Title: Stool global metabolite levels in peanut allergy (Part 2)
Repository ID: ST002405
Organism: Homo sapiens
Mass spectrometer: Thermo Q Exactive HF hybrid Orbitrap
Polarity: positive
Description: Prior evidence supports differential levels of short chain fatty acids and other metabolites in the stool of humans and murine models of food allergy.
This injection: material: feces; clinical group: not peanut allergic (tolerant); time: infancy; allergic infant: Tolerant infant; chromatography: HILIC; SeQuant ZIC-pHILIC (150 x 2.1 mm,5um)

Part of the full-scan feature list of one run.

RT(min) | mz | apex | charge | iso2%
9.37 | 195.1064 | 1.2e5 | - | -
9.37 | 245.1234 | 1.2e5 | - | -
9.37 | 286.0918 | 1.2e5 | - | -
9.40 | 180.0871 | 6.3e5 | - | -
9.40 | 122.0602 | 5.7e5 | - | -
9.40 | 157.0976 | 5.1e5 | - | -
9.40 | 228.0316 | 4.0e5 | - | -
9.40 | 345.2261 | 3.5e5 | - | -
9.40 | 171.0672 | 2.9e5 | - | -
9.40 | 121.0878 | 2.7e5 | - | -
9.40 | 308.6828 | 2.7e5 | 2 | -
9.40 | 247.1300 | 2.6e5 | - | -
9.40 | 188.0925 | 2.6e5 | - | -
9.40 | 198.1973 | 2.3e5 | - | -
9.40 | 288.1064 | 1.9e5 | - | -
9.40 | 428.1438 | 1.9e5 | - | -
9.40 | 199.0721 | 1.9e5 | - | -
9.40 | 234.0760 | 1.9e5 | - | -
9.40 | 133.0976 | 1.8e5 | - | -
9.40 | 130.0503 | 1.6e5 | - | -
9.40 | 80.0372 | 1.6e5 | - | -
9.40 | 173.1164 | 1.5e5 | - | -
9.40 | 116.1162 | 1.4e5 | - | -
9.40 | 329.1687 | 1.3e5 | - | -
9.40 | 190.0649 | 1.2e5 | - | -
9.40 | 131.0901 | 1.2e5 | - | -
9.42 | 232.1189 | 4.0e5 | 1 | -
9.42 | 224.1127 | 2.6e5 | - | -
9.42 | 164.0672 | 2.3e5 | - | -
9.42 | 165.0862 | 2.2e5 | - | -
9.42 | 198.0765 | 2.0e5 | - | -
9.42 | 124.0891 | 1.7e5 | - | -
9.42 | 112.0874 | 1.6e5 | - | -
9.42 | 156.0773 | 1.5e5 | - | -
9.42 | 202.0823 | 1.4e5 | - | -
9.42 | 347.2306 | 1.3e5 | - | -
9.42 | 109.0766 | 1.3e5 | - | -
9.42 | 271.1415 | 1.3e5 | - | -
9.42 | 275.0721 | 1.2e5 | - | -
9.42 | 208.1183 | 1.2e5 | - | -
9.42 | 271.1384 | 1.2e5 | - | -
9.45 | 201.0875 | 4.9e5 | - | -
9.45 | 259.1100 | 4.8e5 | 1 | -
9.45 | 224.0926 | 4.3e5 | - | -
9.45 | 193.0902 | 2.5e5 | - | -
9.45 | 117.0683 | 1.9e5 | - | -
9.45 | 248.1140 | 1.6e5 | - | -
9.45 | 288.1089 | 1.4e5 | - | -
9.45 | 231.1349 | 1.4e5 | - | -
9.45 | 184.6040 | 1.2e5 | - | -
9.45 | 273.1460 | 1.2e5 | - | -
9.47 | 116.0489 | 6.4e5 | - | -
9.47 | 252.1066 | 5.5e5 | - | -
9.47 | 122.1091 | 5.3e5 | - | -
9.47 | 203.0747 | 5.0e5 | - | -
9.47 | 122.0609 | 4.2e5 | - | -
9.47 | 213.1240 | 3.6e5 | - | -
9.47 | 200.1036 | 3.5e5 | - | -
9.47 | 224.0908 | 3.5e5 | - | -
9.47 | 232.1169 | 3.4e5 | 1 | -
9.47 | 158.1293 | 2.7e5 | - | -
9.47 | 121.0881 | 2.3e5 | - | -
9.47 | 428.1389 | 2.3e5 | - | -
9.47 | 215.1798 | 2.2e5 | - | -
9.47 | 130.0506 | 1.9e5 | - | -
9.47 | 204.1432 | 1.8e5 | - | -
9.47 | 374.1917 | 1.4e5 | - | -
9.47 | 183.0899 | 1.4e5 | - | -
9.47 | 115.7742 | 1.4e5 | - | -
9.47 | 143.0911 | 1.4e5 | - | -
9.47 | 388.2534 | 1.4e5 | - | -
9.47 | 239.1036 | 1.2e5 | - | -
9.47 | 116.3690 | 1.2e5 | - | -
9.50 | 148.0973 | 5.4e5 | - | -
9.50 | 252.1088 | 4.5e5 | - | -
9.50 | 157.0979 | 4.1e5 | - | -
9.50 | 159.0900 | 3.0e5 | - | -
9.50 | 215.1782 | 2.7e5 | - | -
9.50 | 300.1092 | 2.2e5 | - | -
9.50 | 141.0663 | 2.1e5 | - | -
9.50 | 148.0606 | 1.4e5 | - | -
9.50 | 179.1017 | 1.4e5 | - | -
9.50 | 240.0969 | 1.3e5 | - | -
9.52 | 259.1121 | 4.9e5 | 1 | -
9.52 | 170.0928 | 4.5e5 | - | -
9.52 | 308.6793 | 2.9e5 | - | -
9.52 | 214.1194 | 2.5e5 | - | -
9.52 | 80.0634 | 1.8e5 | - | -
9.52 | 342.1376 | 1.7e5 | - | -
9.52 | 173.0559 | 1.7e5 | - | -
9.52 | 86.0972 | 1.6e5 | - | -
9.52 | 275.0750 | 1.6e5 | - | -
9.52 | 347.0929 | 1.5e5 | - | -
9.52 | 196.0609 | 1.5e5 | - | -
9.52 | 145.0977 | 1.4e5 | - | -
9.54 | 318.1280 | 5.3e5 | 1 | 19
9.54 | 339.1137 | 3.2e5 | 1 | -
9.54 | 158.0573 | 2.9e5 | - | -
9.54 | 215.0654 | 2.4e5 | - | -
9.54 | 300.1061 | 2.0e5 | - | -
9.54 | 342.1414 | 1.9e5 | - | -
9.54 | 199.1086 | 1.8e5 | - | -
9.54 | 148.0610 | 1.8e5 | - | -
9.54 | 330.1278 | 1.4e5 | - | -
9.54 | 328.1489 | 1.2e5 | - | -
9.56 | 318.1309 | 5.2e5 | 1 | 20
9.56 | 158.0561 | 3.0e5 | - | -
9.56 | 144.0659 | 1.7e5 | - | -
9.56 | 156.0661 | 1.5e5 | - | -
9.56 | 199.1069 | 1.2e5 | - | -
9.58 | 178.1079 | 5.2e5 | - | -
9.58 | 132.1024 | 3.0e5 | - | -
9.58 | 339.1108 | 2.9e5 | 1 | -
9.58 | 143.0822 | 2.5e5 | - | -
9.58 | 191.1057 | 1.9e5 | - | -
9.58 | 187.1081 | 1.9e5 | - | -
9.58 | 174.0850 | 1.9e5 | - | -
9.58 | 214.0915 | 1.8e5 | - | -
9.58 | 287.1226 | 1.5e5 | - | -
9.58 | 138.0918 | 1.5e5 | - | -
9.58 | 250.1272 | 1.4e5 | - | -
9.58 | 127.0218 | 1.4e5 | - | -
9.58 | 330.1312 | 1.4e5 | - | -
9.58 | 223.1001 | 1.2e5 | - | -
9.58 | 402.2444 | 1.2e5 | - | -
9.58 | 112.0876 | 1.2e5 | - | -
9.58 | 272.1127 | 1.1e5 | - | -
9.58 | 289.1408 | 1.1e5 | - | -
9.60 | 136.0759 | 6.2e5 | - | -
9.60 | 261.1091 | 4.8e5 | - | -
9.60 | 218.1382 | 3.6e5 | - | -
9.60 | 143.0818 | 3.4e5 | - | -
9.60 | 161.1006 | 2.4e5 | - | -
9.60 | 220.1179 | 2.2e5 | - | -
9.60 | 225.0992 | 1.9e5 | - | -
9.60 | 248.1229 | 1.9e5 | - | -
9.60 | 145.1002 | 1.5e5 | - | -
9.60 | 389.7050 | 1.4e5 | - | -
9.60 | 300.3393 | 1.3e5 | - | -
9.62 | 165.0550 | 7.3e5 | - | -
9.62 | 261.1068 | 3.9e5 | - | -
9.62 | 144.9827 | 2.6e5 | - | -
9.62 | 225.0970 | 2.0e5 | - | -
9.62 | 207.0971 | 1.8e5 | - | -
9.62 | 226.1178 | 1.7e5 | - | -
9.62 | 212.0557 | 1.6e5 | - | -
9.62 | 375.2367 | 1.4e5 | - | -
9.62 | 99.5516 | 1.3e5 | - | -
9.62 | 250.0744 | 1.2e5 | - | -
9.65 | 213.0992 | 3.9e5 | - | -
9.65 | 208.1179 | 2.2e5 | - | -
9.65 | 236.1139 | 2.0e5 | - | -
9.65 | 226.1194 | 2.0e5 | - | -
9.65 | 236.1118 | 1.8e5 | - | -
9.65 | 289.1936 | 1.7e5 | - | -
9.65 | 212.0565 | 1.6e5 | - | -
9.65 | 259.1276 | 1.5e5 | - | -
9.65 | 191.1057 | 1.5e5 | - | -
9.65 | 188.1216 | 1.5e5 | - | -
9.65 | 231.1694 | 1.2e5 | - | -
9.65 | 286.1299 | 1.2e5 | - | -
9.65 | 394.1693 | 1.1e5 | - | -
9.67 | 215.1783 | 2.4e5 | - | -
9.67 | 245.1485 | 2.1e5 | - | -
9.67 | 245.1595 | 1.8e5 | - | -
9.67 | 145.0612 | 1.2e5 | - | -
9.67 | 325.1489 | 1.2e5 | - | -
9.67 | 322.1855 | 1.2e5 | - | -
9.69 | 280.1404 | 1.8e5 | - | -
9.69 | 133.0977 | 1.5e5 | - | -
9.69 | 80.0631 | 1.4e5 | - | -
9.69 | 375.2334 | 1.2e5 | - | -
9.69 | 103.0331 | 1.2e5 | - | -
9.71 | 186.0765 | 2.9e5 | - | -
9.71 | 245.1509 | 2.7e5 | - | -
9.71 | 207.0980 | 2.4e5 | - | -
9.71 | 205.0903 | 2.1e5 | - | -
9.71 | 260.0753 | 1.4e5 | - | -
9.71 | 231.1716 | 1.3e5 | - | -
9.71 | 255.0420 | 1.2e5 | - | -
9.74 | 257.0859 | 5.2e5 | - | -
9.74 | 245.1139 | 4.8e5 | - | -
9.74 | 304.1518 | 3.8e5 | 1 | -
9.74 | 139.0183 | 3.5e5 | - | -
9.74 | 160.1086 | 3.0e5 | - | -
9.74 | 147.0849 | 3.0e5 | - | -
9.74 | 243.1464 | 2.7e5 | - | -
9.74 | 214.0917 | 2.3e5 | - | -
9.74 | 234.1325 | 2.3e5 | - | -
9.74 | 91.0549 | 1.8e5 | - | -
9.74 | 252.0911 | 1.7e5 | - | -
9.74 | 228.0968 | 1.4e5 | - | -
9.74 | 258.1441 | 1.4e5 | - | -
9.74 | 252.0887 | 1.4e5 | - | -
9.74 | 264.1431 | 1.2e5 | - | -
9.76 | 256.0936 | 7.2e5 | 1 | -
9.76 | 288.1190 | 5.7e5 | - | -
9.76 | 304.1487 | 4.2e5 | 1 | -
9.76 | 146.1492 | 3.4e5 | - | -
9.76 | 132.1023 | 3.2e5 | - | -
9.76 | 88.0763 | 3.2e5 | - | -
9.76 | 144.9827 | 3.2e5 | - | -
9.76 | 266.0735 | 2.8e5 | - | -
9.76 | 245.0950 | 1.7e5 | - | -
9.76 | 213.1244 | 1.6e5 | - | -
9.76 | 138.0920 | 1.6e5 | - | -
9.76 | 258.1463 | 1.5e5 | - | -
9.76 | 143.0913 | 1.5e5 | - | -
9.76 | 227.0672 | 1.4e5 | - | -
9.76 | 273.1209 | 1.4e5 | - | -
9.76 | 144.0661 | 1.3e5 | - | -
9.76 | 242.1147 | 1.2e5 | - | -
9.76 | 138.0553 | 1.1e5 | - | -
9.78 | 235.1808 | 7.7e5 | - | -
9.78 | 288.2041 | 6.3e5 | - | -
9.78 | 245.1123 | 5.0e5 | - | -
9.78 | 234.0981 | 3.9e5 | - | -
9.78 | 243.1441 | 3.2e5 | - | -
9.78 | 266.0760 | 3.2e5 | - | -
9.78 | 234.1347 | 3.1e5 | - | -
9.78 | 208.1188 | 2.4e5 | - | -
9.78 | 155.0108 | 2.2e5 | - | -
9.78 | 371.1470 | 2.2e5 | - | -
9.78 | 371.1428 | 2.1e5 | - | -
9.78 | 133.0978 | 1.9e5 | - | -
9.78 | 278.1518 | 1.7e5 | - | -
9.78 | 98.0607 | 1.6e5 | - | -
9.78 | 308.1354 | 1.6e5 | - | -
9.78 | 245.1621 | 1.6e5 | - | -
9.78 | 270.1172 | 1.5e5 | - | -
9.78 | 238.0912 | 1.5e5 | - | -
9.78 | 226.0833 | 1.2e5 | - | -
9.78 | 579.2479 | 1.1e5 | - | -
9.78 | 235.1193 | 1.1e5 | - | -
9.80 | 288.2016 | 6.2e5 | - | -
9.80 | 317.2167 | 4.6e5 | 1 | -
9.80 | 414.2327 | 2.1e5 | - | -
9.80 | 273.1178 | 2.1e5 | - | -
9.80 | 146.9807 | 1.7e5 | - | -
9.82 | 191.1477 | 3.9e5 | - | -
9.82 | 214.0918 | 2.2e5 | - | -
9.82 | 154.0979 | 1.7e5 | - | -
9.82 | 202.0718 | 1.6e5 | - | -
9.82 | 286.1753 | 1.4e5 | - | -
9.82 | 227.1037 | 1.4e5 | - | -
9.82 | 312.1302 | 1.3e5 | - | -
9.82 | 503.2137 | 1.2e5 | - | -
9.85 | 135.0850 | 4.5e5 | - | -
9.85 | 316.0987 | 4.3e5 | - | -
9.85 | 260.1980 | 2.9e5 | - | -
9.85 | 293.0787 | 1.8e5 | - | -
9.85 | 165.0860 | 1.7e5 | - | -
9.85 | 141.0664 | 1.6e5 | - | -
9.85 | 308.1324 | 1.4e5 | - | -
9.85 | 230.1034 | 1.2e5 | - | -
9.85 | 230.0757 | 1.2e5 | - | -
9.87 | 290.1356 | 5.6e5 | - | -
9.87 | 317.2199 | 4.5e5 | 1 | -
9.87 | 244.0808 | 2.9e5 | - | -
9.87 | 240.0858 | 2.9e5 | - | -
9.87 | 240.0878 | 2.7e5 | - | -
9.87 | 260.1956 | 2.6e5 | - | -
9.87 | 351.1275 | 2.5e5 | - | -
9.87 | 293.0819 | 2.2e5 | - | -
9.87 | 146.1436 | 2.0e5 | - | -
9.90 | 146.5388 | 7.4e5 | - | -
9.90 | 148.0967 | 6.2e5 | - | -
9.90 | 143.0454 | 5.5e5 | - | -
9.90 | 217.1184 | 4.9e5 | - | -
9.90 | 316.1020 | 3.9e5 | - | -
9.90 | 160.0606 | 3.4e5 | - | -
9.90 | 278.1544 | 2.9e5 | - | -
9.90 | 241.0828 | 2.0e5 | - | -
9.90 | 90.1114 | 1.7e5 | - | -
9.90 | 77.9390 | 1.2e5 | - | -
9.92 | 146.1472 | 5.0e5 | - | -
9.92 | 139.0182 | 4.7e5 | - | -
9.92 | 161.1305 | 4.6e5 | - | -
9.92 | 118.0868 | 3.7e5 | - | -
9.92 | 146.1638 | 2.9e5 | - | -
9.92 | 386.1638 | 2.6e5 | - | -
9.92 | 77.9371 | 1.9e5 | - | -
9.92 | 216.1192 | 1.8e5 | - | -
9.95 | 145.7310 | 7.3e5 | - | -
9.95 | 146.5372 | 6.3e5 | - | -
9.95 | 147.1530 | 5.9e5 | - | -
9.95 | 145.7001 | 5.5e5 | - | -
9.95 | 163.1160 | 4.2e5 | - | -
9.95 | 233.1123 | 3.9e5 | - | -
9.95 | 230.1130 | 3.5e5 | - | -
9.95 | 161.0923 | 2.7e5 | - | -
9.95 | 259.1296 | 2.6e5 | - | -
9.95 | 342.1400 | 2.5e5 | - | -
9.95 | 315.1181 | 1.1e5 | - | -
9.98 | 233.1141 | 4.6e5 | - | -
9.98 | 234.0964 | 4.4e5 | - | -
9.98 | 220.1190 | 3.4e5 | - | -
9.98 | 289.1385 | 3.2e5 | - | -
9.98 | 302.1224 | 3.1e5 | - | -
9.98 | 374.2390 | 2.8e5 | - | -
9.98 | 128.0708 | 2.7e5 | - | -
9.98 | 145.8751 | 2.3e5 | - | -
9.98 | 86.3587 | 2.0e5 | - | -
9.98 | 107.8743 | 1.6e5 | - | -
10.01 | 147.0882 | 6.2e5 | - | -
10.01 | 123.0407 | 4.9e5 | - | -
10.01 | 232.1475 | 3.1e5 | - | -
10.01 | 291.1175 | 2.9e5 | - | -
10.01 | 406.1307 | 2.6e5 | - | -
10.01 | 347.2277 | 2.3e5 | - | -
10.01 | 96.2183 | 1.3e5 | - | -
10.03 | 274.1882 | 7.2e5 | - | -
10.03 | 235.1808 | 6.6e5 | - | -
10.03 | 203.1034 | 5.1e5 | - | -
10.03 | 146.0971 | 4.3e5 | - | -
10.03 | 159.1131 | 3.8e5 | - | -
10.03 | 146.1438 | 3.6e5 | - | -
10.03 | 146.0904 | 3.3e5 | - | -
10.03 | 263.0684 | 2.7e5 | - | -
10.03 | 146.1865 | 2.5e5 | - | -
10.03 | 213.1234 | 2.4e5 | - | -
10.03 | 191.1219 | 2.3e5 | - | -
10.03 | 146.0923 | 1.9e5 | - | -
10.03 | 121.7762 | 1.7e5 | - | -
10.06 | 172.0671 | 7.0e5 | - | -
10.06 | 146.5059 | 4.9e5 | - | -
10.06 | 146.1385 | 3.5e5 | - | -
10.06 | 146.1523 | 3.3e5 | - | -
10.06 | 275.1223 | 3.1e5 | - | -
10.06 | 220.0817 | 3.0e5 | - | -
10.06 | 135.0850 | 2.9e5 | - | -
10.06 | 143.0912 | 2.9e5 | - | -
10.06 | 132.1023 | 2.9e5 | - | -
10.06 | 286.0909 | 2.8e5 | - | -
10.06 | 263.0707 | 2.5e5 | - | -
10.06 | 146.0088 | 2.5e5 | - | -
10.06 | 347.0929 | 2.2e5 | - | -
10.06 | 171.1492 | 2.0e5 | - | -
10.06 | 107.8729 | 1.8e5 | - | -
10.06 | 145.9923 | 1.6e5 | - | -
10.06 | 146.1588 | 1.2e5 | - | -
10.08 | 128.0711 | 3.9e5 | - | -
10.08 | 300.3377 | 3.2e5 | - | -
10.08 | 179.1014 | 2.6e5 | - | -
10.08 | 147.0220 | 2.2e5 | - | -
10.11 | 355.2104 | 3.0e5 | - | -
10.11 | 133.0977 | 2.3e5 | - | -
10.11 | 163.1331 | 2.1e5 | - | -
10.11 | 384.1517 | 1.5e5 | - | -
10.11 | 260.1233 | 1.3e5 | - | -
10.11 | 143.0816 | 1.3e5 | - | -
10.13 | 246.1074 | 4.4e5 | - | -
10.13 | 146.1823 | 3.2e5 | - | -
10.13 | 319.1525 | 2.6e5 | - | -
10.13 | 275.1247 | 2.3e5 | - | -
10.13 | 228.0981 | 1.9e5 | - | -
10.13 | 272.1124 | 1.5e5 | - | -
10.13 | 147.0227 | 1.5e5 | - | -
10.13 | 384.1481 | 1.4e5 | - | -
10.13 | 217.1547 | 1.3e5 | - | -
10.13 | 259.1298 | 1.3e5 | - | -
10.13 | 259.2219 | 1.2e5 | - | -
10.16 | 172.0676 | 5.8e5 | - | -
10.16 | 130.1594 | 5.7e5 | - | -
10.16 | 264.1090 | 3.8e5 | - | -
10.16 | 161.0382 | 2.9e5 | - | -
10.16 | 274.0911 | 2.5e5 | - | -
10.16 | 203.1020 | 2.5e5 | - | -
10.16 | 230.1147 | 2.4e5 | - | -
10.16 | 220.1191 | 2.2e5 | - | -
10.16 | 219.0985 | 2.0e5 | - | -
10.16 | 104.0901 | 1.8e5 | - | -
10.16 | 292.1406 | 1.8e5 | - | -
10.16 | 137.5976 | 1.7e5 | - | -
10.16 | 278.1223 | 1.7e5 | - | -
10.16 | 199.1075 | 1.6e5 | - | -
10.16 | 314.1811 | 1.5e5 | - | -
10.18 | 246.1096 | 5.7e5 | - | -
10.18 | 206.1393 | 4.6e5 | - | -
10.18 | 459.2110 | 4.1e5 | - | -
10.18 | 158.0931 | 3.2e5 | - | -
10.18 | 273.1092 | 2.8e5 | - | -
10.18 | 125.0062 | 2.8e5 | - | -
10.18 | 355.2070 | 2.7e5 | - | -
10.18 | 219.0971 | 2.2e5 | - | -
10.18 | 273.1069 | 2.1e5 | - | -
10.18 | 165.0860 | 1.9e5 | - | -
10.18 | 318.1645 | 1.6e5 | - | -
10.18 | 275.1338 | 1.6e5 | - | -
10.18 | 271.0936 | 1.5e5 | - | -
10.18 | 141.0843 | 1.5e5 | - | -
10.18 | 311.1339 | 1.3e5 | - | -
10.18 | 280.1403 | 1.2e5 | - | -
10.18 | 156.0657 | 1.2e5 | - | -
10.18 | 80.0375 | 1.1e5 | - | -
10.21 | 264.1064 | 3.8e5 | - | -
10.21 | 274.0934 | 2.9e5 | - | -
10.21 | 206.1025 | 1.8e5 | - | -
10.21 | 204.0346 | 1.7e5 | - | -
10.21 | 319.1497 | 1.6e5 | - | -
